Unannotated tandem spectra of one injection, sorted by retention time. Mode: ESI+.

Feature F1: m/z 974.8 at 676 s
strong (>30%): 227.0 362.9
medium (5-30%): 430.9 566.9 838.8 770.9 702.9 909.5 228.0 498.9 301.2 465.2 363.9 336.9 634.9 226.8 226.9 149.1

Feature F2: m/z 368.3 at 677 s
strong (>30%): 368.4 326.3 282.3
medium (5-30%): 368.4 283.3 308.3 366.1 311.3 301.2 359.5 253.5 240.2 284.3
weak (<5%): 184.8 172.1 327.3 324.8 368.2

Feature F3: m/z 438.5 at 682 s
strong (>30%): 438.5
medium (5-30%): 438.3
weak (<5%): 438.2 270.3 438.2 340.1 159.0 371.2 404.3 438.4 215.3 185.1 135.0 182.7 320.9 419.7 321.9 204.8

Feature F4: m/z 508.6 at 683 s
strong (>30%): 508.6
medium (5-30%): 469.3 270.3 256.3 284.3 470.3 508.3
weak (<5%): 371.2 490.4 505.8 300.0 438.3 488.3 255.2 337.1 438.0 469.8 182.2

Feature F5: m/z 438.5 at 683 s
strong (>30%): 438.5
medium (5-30%): 371.2 438.2
weak (<5%): 128.0 432.1 438.8 235.1 245.1 373.0 174.8 284.4 387.0 370.2 256.9 436.3 399.2 203.1 235.6

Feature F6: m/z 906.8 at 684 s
strong (>30%): 227.0 903.6 904.6 634.9 555.2 362.9 430.9 498.9
medium (5-30%): 702.9 575.3 566.9 631.3 538.2 632.3 515.2 587.3 576.3 891.7

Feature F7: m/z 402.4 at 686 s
strong (>30%): 402.4
medium (5-30%): 150.1 400.3 130.0 402.3 245.2 365.0 249.6 117.1 249.2 373.6 147.9 132.1 266.0 283.3 400.3
weak (<5%): 227.0 249.1

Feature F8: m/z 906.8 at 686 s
strong (>30%): 227.0
medium (5-30%): 904.6 903.6 537.2 159.0 430.9 634.9 362.9 294.9 566.9 575.3 902.6 631.3 498.9 538.2 662.3 520.3 559.2

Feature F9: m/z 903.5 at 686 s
strong (>30%): 227.0 903.6 901.6 430.9 362.9
medium (5-30%): 575.3 294.9 770.9 591.3 634.9 159.0 520.2 519.2 661.3 883.5 885.5 460.2 517.3

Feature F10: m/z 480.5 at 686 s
strong (>30%): 480.6
medium (5-30%): 480.7 386.1 467.8 117.1 254.3 186.9 438.9 174.9 313.9 298.9 478.3 302.3 333.9 454.8 357.1 480.3 220.9

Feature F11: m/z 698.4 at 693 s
strong (>30%): 698.5 227.0
medium (5-30%): 430.9 362.9 566.9 159.0 311.3 698.6 498.9
weak (<5%): 228.0 698.6 698.4 348.9 577.4 214.2 285.0 690.7 650.7

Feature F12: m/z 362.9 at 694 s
strong (>30%): 227.0 159.0
medium (5-30%): 362.7 361.2 363.2 363.3 158.7 361.2 182.9 182.0 91.0 124.2 125.8 201.5 314.2 360.9 118.0 360.2

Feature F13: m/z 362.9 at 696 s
strong (>30%): 227.0 159.0
medium (5-30%): 363.2 229.0 363.3 237.0 44.9 155.0 201.0 90.3 91.0 300.3 360.2 361.1 363.2 294.9 301.9 361.2

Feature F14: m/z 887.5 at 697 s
strong (>30%): 887.6 591.3 609.3 592.3
medium (5-30%): 227.0 559.2 531.2 610.3 549.3 607.3 608.3 593.3 548.2 516.3 430.9 610.3 534.2 532.2

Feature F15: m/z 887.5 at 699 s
strong (>30%): 887.6 591.3 609.3 608.3 592.3 610.3 227.0
medium (5-30%): 593.3 559.2 560.2 549.2 531.2 548.2 590.3 159.0 243.9 614.3 503.2

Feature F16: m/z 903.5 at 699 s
strong (>30%): 227.0 903.6 520.2 606.3
medium (5-30%): 634.9 521.2 362.9 498.9 770.9 702.9 607.3 294.9 838.8 661.3 519.2 566.9 576.3 662.3

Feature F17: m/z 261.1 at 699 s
strong (>30%): 261.1
medium (5-30%): 259.0 217.5 135.1 176.1
weak (<5%): 80.9 216.8 259.1 259.3 251.0 163.1 259.1

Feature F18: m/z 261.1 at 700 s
strong (>30%): 261.1
medium (5-30%): 70.4 111.3 147.0 63.3 259.3 177.3 259.2 259.1 259.3 261.2 104.0 261.2 140.0

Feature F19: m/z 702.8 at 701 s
strong (>30%): 430.9 227.0 159.0 498.9 362.9
medium (5-30%): 566.9 699.0 699.5 700.0 431.9 670.0 294.9 702.9 639.4 331.7 634.9 271.1 401.9

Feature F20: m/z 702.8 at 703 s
strong (>30%): 227.0 430.9 159.0 498.9
medium (5-30%): 362.9 699.0 566.9 699.5 634.9 431.9 294.9 702.4 352.9 106.1 499.9 701.1 700.0 614.3

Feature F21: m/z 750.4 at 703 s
strong (>30%): 709.4 711.4 710.4
medium (5-30%): 712.4 430.9 227.0 472.7 362.9 747.6 750.4 746.8 363.9 367.1 539.0 693.4 252.1 289.9 488.9

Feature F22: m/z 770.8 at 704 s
strong (>30%): 227.0 566.9 498.9 159.0
medium (5-30%): 634.9 430.9 362.9 473.1 636.9 498.8 259.9 702.9 108.1 84.2 409.1 229.0 361.2 499.9

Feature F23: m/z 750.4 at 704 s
strong (>30%): 709.4 711.4 710.4
medium (5-30%): 712.4 693.3 227.0 159.0 746.9 748.9 656.3 713.4 695.3 710.6 237.1 294.9 498.9 710.5
weak (<5%): 353.4

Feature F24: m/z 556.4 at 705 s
strong (>30%): 556.5
medium (5-30%): 227.0 554.9 508.5 553.6 554.6 135.1 305.3 162.9 526.3 159.0 420.9 455.4 553.9 184.9 218.9 552.6 554.6

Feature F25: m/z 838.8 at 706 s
strong (>30%): 227.0 566.9 430.9 702.9
medium (5-30%): 634.9 362.9 498.9 838.6 703.9 159.0 568.9 228.0 770.9 564.5 401.9 838.8 294.9 155.8

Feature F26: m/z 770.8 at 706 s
strong (>30%): 227.0 498.9 430.9 159.0
medium (5-30%): 473.1 566.9 634.9 499.9 770.8 228.0 432.9 362.9 151.2 402.8 495.6 229.0 107.1 227.0

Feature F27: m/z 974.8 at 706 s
strong (>30%): 227.0 362.9 838.8
medium (5-30%): 702.9 770.8 146.1 906.8 498.9 216.9 294.9 494.6 430.9 58.0 363.9 706.8 418.8 159.0 437.1

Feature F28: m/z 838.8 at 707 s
strong (>30%): 227.0 566.9 430.9
medium (5-30%): 702.9 634.9 498.9 567.9 159.0 362.9 770.9 608.9 431.9 229.2 838.8 835.3 838.8 599.5 573.2

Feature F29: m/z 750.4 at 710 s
strong (>30%): 709.4 711.4 710.4
medium (5-30%): 712.4 693.4
weak (<5%): 750.4 713.4

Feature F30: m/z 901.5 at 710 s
strong (>30%): 901.5 227.0
medium (5-30%): 520.2 498.9 884.5 770.8 635.3 593.3 283.3 492.2 883.5 591.3 661.3 634.9 851.5 851.5 159.0 460.2

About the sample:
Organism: Cyanobacteria
Instrument: maXis
Preparation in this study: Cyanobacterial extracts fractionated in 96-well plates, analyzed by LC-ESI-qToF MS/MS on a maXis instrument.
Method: LC-ESI-qToF MS/MS, maXis
Data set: Cyanobacteria
